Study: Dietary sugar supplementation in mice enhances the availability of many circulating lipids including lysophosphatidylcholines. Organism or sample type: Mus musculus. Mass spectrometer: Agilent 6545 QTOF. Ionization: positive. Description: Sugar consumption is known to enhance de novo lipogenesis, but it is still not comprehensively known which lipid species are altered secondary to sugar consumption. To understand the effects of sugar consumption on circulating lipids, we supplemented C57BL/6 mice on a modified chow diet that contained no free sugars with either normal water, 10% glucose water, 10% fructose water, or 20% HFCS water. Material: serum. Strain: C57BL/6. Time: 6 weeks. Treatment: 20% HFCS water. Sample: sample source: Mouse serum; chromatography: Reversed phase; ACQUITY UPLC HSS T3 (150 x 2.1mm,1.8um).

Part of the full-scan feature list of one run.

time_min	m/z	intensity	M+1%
24.06	201.2	1.4e3	-
24.06	273.3	1.3e3	-
24.06	329.2	1.2e3	-
24.06	179.2	1.0e3	-
24.06	151.1	9.4e2	-
24.06	864.7	6.9e2	-
24.06	1498.4	6.9e2	130
24.07	259.2	1.9e3	-
24.07	193.2	1.6e3	-
24.07	287.3	1.6e3	27
24.07	205.2	1.1e3	-
24.07	221.2	9.2e2	-
24.07	313.3	6.9e2	-
24.07	150.1	5.2e2	-
24.07	760.5	5.2e2	-
24.07	1066.9	4.5e2	-
24.07	1065.9	4.2e2	-
24.07	191.2	3.9e2	-
24.07	241.2	3.6e2	-
24.08	229.2	1.7e3	23
24.08	784.7	5.9e2	56
24.08	299.3	5.0e2	-
24.08	716.4	5.1e2	-
24.08	173.1	4.5e2	-
24.08	220.2	3.8e2	-
24.09	261.3	9.5e2	-
24.09	260.2	4.6e2	-
24.09	923.8	4.6e2	-
24.09	985.9	4.1e2	-
24.10	735.5	1.2e3	61
24.10	283.3	5.8e2	-
24.10	1416.2	3.7e2	92
24.10	892.6	3.5e2	-
24.10	1010.9	3.4e2	-
24.11	933.8	1.9e3	69
24.11	381.4	1.6e3	30
24.11	978.9	1.4e3	70
24.11	187.1	7.1e2	-
24.11	940.8	6.3e2	75
24.11	1038.9	6.1e2	-
24.11	338.3	5.2e2	-
24.11	1004.9	4.7e2	86
24.11	484.4	4.5e2	-
24.11	1048.9	4.2e2	-
24.11	1023.9	3.3e2	-
24.12	1024.9	1.4e3	64
24.12	1049.9	4.4e2	-
24.12	211.2	3.7e2	-
24.12	804.5	3.6e2	-
24.12	225.2	3.2e2	-
24.12	765.6	3.1e2	-
24.12	949.9	1.6e3	-
24.12	908.8	1.5e3	44
24.12	256.3	8.3e2	-
24.13	283.3	8.8e2	-
24.13	981.9	4.7e2	-
24.13	1026.9	4.1e2	-
24.13	884.8	3.6e2	-
24.14	838.8	1.6e3	72
24.14	908.9	1.0e3	65
24.14	707.6	4.1e2	-
24.14	748.5	4.0e2	-
24.14	284.3	3.4e2	-
24.15	669.6	1.5e3	-
24.15	367.3	1.2e3	-
24.15	670.6	1.0e3	-
24.15	869.8	8.5e2	57
24.15	501.4	5.4e2	-
24.15	515.4	5.0e2	-
24.15	647.6	4.9e2	-
24.15	1002.9	4.3e2	-
24.15	487.4	3.8e2	-
24.16	733.6	1.0e3	-
24.17	287.3	2.0e3	-
24.17	1368.2	1.8e3	101
24.17	711.5	6.8e2	-
24.17	942.8	6.6e2	-
24.18	1573.4	6.5e2	136
24.18	395.4	4.8e2	-
24.21	234.2	1.1e3	-
24.21	327.3	9.9e2	-
24.21	218.2	8.5e2	-
24.21	314.3	7.1e2	-
24.21	663.5	6.3e2	-
24.21	256.3	6.0e2	-
24.22	220.2	1.1e3	-
24.22	834.8	9.7e2	58
24.22	1363.2	6.0e2	98
24.22	303.2	5.7e2	-
24.22	285.3	1.8e3	-
24.22	187.1	1.7e3	-
24.22	150.1	1.6e3	-
24.22	299.3	1.4e3	-
24.23	271.2	1.3e3	-
24.23	173.1	1.2e3	-
24.23	760.7	7.8e2	73
24.23	241.2	7.1e2	-
24.23	301.3	6.4e2	-
24.23	671.6	4.5e2	-
24.24	255.2	1.3e3	-
24.24	191.2	1.3e3	-
24.26	860.8	9.2e2	72
24.26	936.8	8.7e2	-
24.27	702.6	4.0e2	-
24.27	383.4	5.4e2	-
24.27	1055.9	4.2e2	-
24.27	429.4	3.8e2	-
24.28	886.8	5.2e2	82
24.28	603.5	5.0e2	-
24.28	1018.9	4.3e2	-
24.28	1646.4	3.5e2	129
24.29	605.6	1.0e3	48
24.29	980.9	8.7e2	-
24.29	577.5	4.8e2	-
24.29	579.5	4.0e2	-
24.29	712.6	3.7e2	-
24.30	1006.9	6.3e2	74
24.30	1371.2	3.3e2	-
24.31	937.8	1.5e3	35
24.31	744.6	6.7e2	-
24.31	972.9	3.6e2	-
24.31	515.4	3.3e2	-
24.32	883.8	1.8e3	54
24.32	981.9	5.3e2	-
24.32	1041.0	5.3e2	-
24.32	925.8	3.7e2	-
24.32	1026.9	1.4e3	68
24.32	947.9	4.7e2	-
24.32	1145.0	3.7e2	-
24.33	381.4	8.7e2	-
24.34	678.6	1.7e3	54
24.34	765.6	3.6e2	-
24.35	982.9	5.5e2	83
24.35	959.9	4.1e2	-
24.35	478.4	4.1e2	-
24.36	687.6	8.8e2	-
24.36	487.4	4.2e2	-
24.36	1029.0	4.0e2	-
24.36	942.8	3.8e2	-
24.36	848.8	3.5e2	-
24.37	256.3	1.1e3	-
24.37	747.6	1.1e3	55
24.37	515.4	5.2e2	-
24.37	283.3	1.2e3	-
24.37	866.8	7.2e2	78
24.37	698.6	5.4e2	68
24.38	1294.1	1.2e3	110
24.38	1359.2	5.2e2	-
24.38	731.6	4.4e2	-
24.39	687.6	1.5e3	65
24.40	1056.0	5.1e2	-
24.40	730.6	3.6e2	-
24.41	235.2	1.1e3	-
24.41	283.3	1.0e3	-
24.41	970.9	3.8e2	98
24.42	245.2	1.6e3	-
24.42	944.9	1.4e3	75
24.42	301.3	4.6e2	-
24.42	206.2	4.2e2	-
24.42	395.4	4.0e2	-
24.42	887.8	3.1e2	-
24.42	151.1	1.7e3	-
24.42	285.3	1.3e3	-
24.42	299.3	9.4e2	-
24.42	204.2	6.4e2	-
24.42	255.2	6.3e2	-
24.42	736.7	5.4e2	-
24.42	924.8	3.1e2	-
24.43	261.3	2.0e3	20
24.43	179.2	1.9e3	-
24.43	313.3	1.8e3	25
24.43	221.2	1.6e3	-
24.43	150.1	9.9e2	-
24.43	271.2	9.2e2	-
24.43	173.1	7.9e2	-
24.43	194.2	7.2e2	-
24.43	327.3	6.4e2	-
24.44	159.1	1.2e3	-
24.44	1315.2	9.7e2	95
24.44	737.7	5.4e2	-
24.45	207.2	1.6e3	-
24.45	235.2	1.3e3	-
24.45	283.3	1.1e3	-
24.45	187.1	1.0e3	-
24.45	647.6	6.7e2	-
24.45	663.5	6.7e2	47
24.45	241.2	5.0e2	-
24.45	391.3	4.4e2	-
24.46	218.2	8.3e2	-
24.46	202.2	7.5e2	-
24.46	563.5	4.1e2	-
24.46	1320.2	2.1e3	101
24.46	1317.2	4.4e2	-
24.47	810.8	4.4e2	-
24.48	163.1	1.9e3	-
24.48	537.5	5.3e2	-
24.49	889.8	1.5e3	35
24.49	957.9	3.3e2	-
24.50	880.8	1.1e3	-
24.51	1046.0	4.3e2	-
24.51	438.4	3.5e2	-
24.51	565.6	3.3e2	-
24.51	1044.0	1.5e3	-
24.52	990.9	1.8e3	81
24.52	701.6	5.5e2	-
24.52	529.4	3.1e2	-
24.54	950.9	1.0e3	72
24.54	1045.0	1.0e3	-
24.54	1055.0	4.6e2	-
24.54	478.4	3.6e2	-
24.55	880.8	2.0e3	60
24.55	1043.0	8.7e2	-
24.55	911.8	8.1e2	-
24.55	937.8	7.9e2	-
24.55	914.9	6.6e2	83
24.56	1017.0	2.1e3	-
24.56	965.9	2.0e3	40
24.56	723.6	1.4e3	61
24.56	1346.2	1.3e3	103
24.56	713.6	6.0e2	-
24.56	1022.9	5.6e2	66
24.56	1008.9	1.4e3	76
24.56	984.9	1.0e3	74
24.56	1034.9	9.3e2	81
24.56	367.3	8.5e2	37
24.56	963.8	4.7e2	-
24.57	1372.2	1.9e3	96
24.58	943.8	4.6e2	-
24.58	1055.9	3.9e2	-
24.58	516.4	3.7e2	-
24.58	1049.0	3.3e2	-
24.59	283.3	1.3e3	-
24.60	1360.2	7.4e2	96
24.60	502.4	3.4e2	-
24.61	850.8	7.9e2	74
24.61	1334.2	5.5e2	115
24.61	792.6	3.7e2	-
24.61	864.5	3.1e2	-
24.61	744.7	1.7e3	60
24.61	876.8	8.2e2	86
24.61	714.6	7.2e2	-
24.61	765.6	4.7e2	-
24.62	1348.2	7.3e2	93
24.63	1322.2	7.9e2	80
24.63	894.8	5.0e2	-
24.63	902.9	3.5e2	-
24.64	281.2	6.2e2	-
24.64	993.0	5.6e2	-
24.64	1006.0	5.4e2	-
24.65	972.9	1.8e3	68
24.65	1336.2	6.4e2	74
24.65	941.9	5.4e2	-
24.65	952.8	4.8e2	-
24.65	711.6	4.6e2	-
24.65	529.4	4.2e2	-
24.65	925.8	3.3e2	-
24.66	257.3	3.3e2	-
24.66	263.2	4.1e2	-
24.67	284.3	6.9e2	-
24.67	832.8	6.0e2	-
24.67	858.8	5.6e2	-
24.67	915.9	4.7e2	-
24.68	948.9	9.2e2	-
24.68	952.9	4.9e2	73
24.68	1057.0	4.1e2	81
24.69	1031.0	7.7e2	82
24.69	895.8	6.1e2	82
24.69	699.6	6.0e2	56
24.69	1013.0	4.2e2	-
24.69	869.8	4.2e2	-
24.69	1001.0	4.1e2	-
24.70	673.6	1.3e3	52
24.70	591.6	9.8e2	55
24.70	974.9	9.2e2	-
24.70	949.9	9.2e2	-
24.70	942.9	6.4e2	80
24.70	677.6	5.8e2	51
24.70	502.4	3.8e2	-
24.71	395.4	3.6e2	-
24.71	838.8	9.3e2	63
24.71	847.8	4.3e2	68
24.72	986.9	1.1e3	97
24.72	720.7	9.6e2	64
24.72	565.6	8.8e2	55
24.72	908.9	5.2e2	64
24.72	1048.0	3.3e2	-
24.73	672.6	8.3e2	-
24.73	593.6	4.1e2	-
24.73	873.8	3.1e2	-
24.74	246.2	4.1e2	-
24.74	301.3	3.8e2	-
24.75	165.2	1.7e3	-
24.75	151.1	1.5e3	-
24.75	207.2	1.1e3	-
24.75	221.2	9.7e2	-
24.75	187.1	7.7e2	-
24.75	150.1	7.3e2	-
24.75	241.2	4.8e2	-
24.76	235.2	1.2e3	-
24.76	737.7	1.1e3	66
24.76	1302.2	6.4e2	120
24.76	663.5	6.0e2	-
24.76	249.3	5.2e2	-
24.76	429.4	3.3e2	-
24.76	205.2	1.9e3	24
24.76	179.2	1.6e3	-
24.76	313.3	1.4e3	-
24.76	285.3	1.1e3	27
24.76	159.1	9.7e2	-
24.76	271.2	8.7e2	-
24.76	299.3	8.1e2	-
24.76	173.1	7.1e2	-
24.76	367.3	5.7e2	-
24.76	314.3	5.3e2	-
24.76	664.5	4.4e2	-
24.77	261.3	1.2e3	-
24.77	992.9	6.6e2	-
24.77	255.2	5.8e2	-
24.77	980.6	3.4e2	-
24.78	1293.2	7.2e2	73
24.78	248.2	5.1e2	-
24.78	391.3	3.8e2	-
24.80	993.9	6.9e2	67
24.80	966.9	9.7e2	75
24.80	438.4	3.6e2	-
24.83	644.6	9.0e2	-
24.83	239.2	4.9e2	-
24.84	429.4	1.3e3	-
24.84	904.9	9.6e2	59
24.85	1298.2	1.9e3	99
24.85	878.9	1.3e3	58
24.85	1272.2	4.8e2	83
24.85	1001.9	3.4e2	-
24.85	746.7	3.4e2	-
24.87	283.3	1.6e3	-
24.87	948.9	1.6e3	66
24.87	690.6	1.6e3	-
24.87	1019.0	8.8e2	-
24.87	430.4	5.0e2	-
24.87	239.2	3.6e2	-
24.88	974.9	1.6e3	67
24.88	1000.9	6.3e2	-
24.89	338.3	8.2e2	-
24.89	860.8	8.2e2	77
24.89	1045.0	7.3e2	79
24.89	834.8	6.1e2	-
24.89	930.9	4.7e2	63
24.90	886.9	3.7e2	-
24.90	265.3	3.7e2	-
24.90	1312.2	3.6e2	-
24.90	1034.0	7.6e2	91
24.90	968.9	4.0e2	-
24.90	1338.2	4.0e2	101
24.90	301.3	3.9e2	-
24.90	700.4	3.2e2	-
24.91	971.9	4.6e2	-
24.91	901.9	4.0e2	-
24.91	239.2	3.7e2	-
24.92	923.8	1.0e3	85
24.92	591.6	4.5e2	-
24.92	438.4	4.0e2	-
24.92	835.8	3.9e2	-
24.93	1003.0	1.9e3	75
24.93	1029.0	6.1e2	62
24.93	1048.0	5.3e2	77
24.93	1036.0	4.5e2	-
24.93	656.5	3.4e2	-
24.94	283.3	1.6e3	-
24.94	1015.0	1.4e3	75
24.94	897.8	1.2e3	70
24.94	619.6	9.6e2	47
24.94	866.9	9.3e2	64
24.94	936.9	8.6e2	64
24.94	970.9	5.6e2	-
24.94	1352.2	4.3e2	-
24.94	665.6	3.9e2	-
24.94	653.6	3.5e2	-
24.95	593.6	1.0e3	54
24.95	875.8	6.2e2	67
24.95	788.5	3.6e2	-
24.97	1059.0	7.8e2	70
24.97	1033.0	7.0e2	-
24.98	656.6	4.6e2	-
24.98	874.9	3.4e2	-
24.99	765.6	4.9e2	-
24.99	1073.0	3.9e2	-
25.00	933.9	6.2e2	51
25.00	239.2	5.3e2	-
25.00	257.2	3.3e2	-
25.02	908.9	3.9e2	-
25.02	1074.0	3.7e2	-
25.02	526.4	3.3e2	-
25.03	932.9	7.5e2	-
25.03	482.4	3.4e2	-
25.04	906.9	1.1e3	74
25.06	1047.0	4.3e2	-
25.07	239.2	4.9e2	-
25.09	862.9	1.1e3	69
25.09	888.9	4.6e2	-
25.09	889.9	4.4e2	-
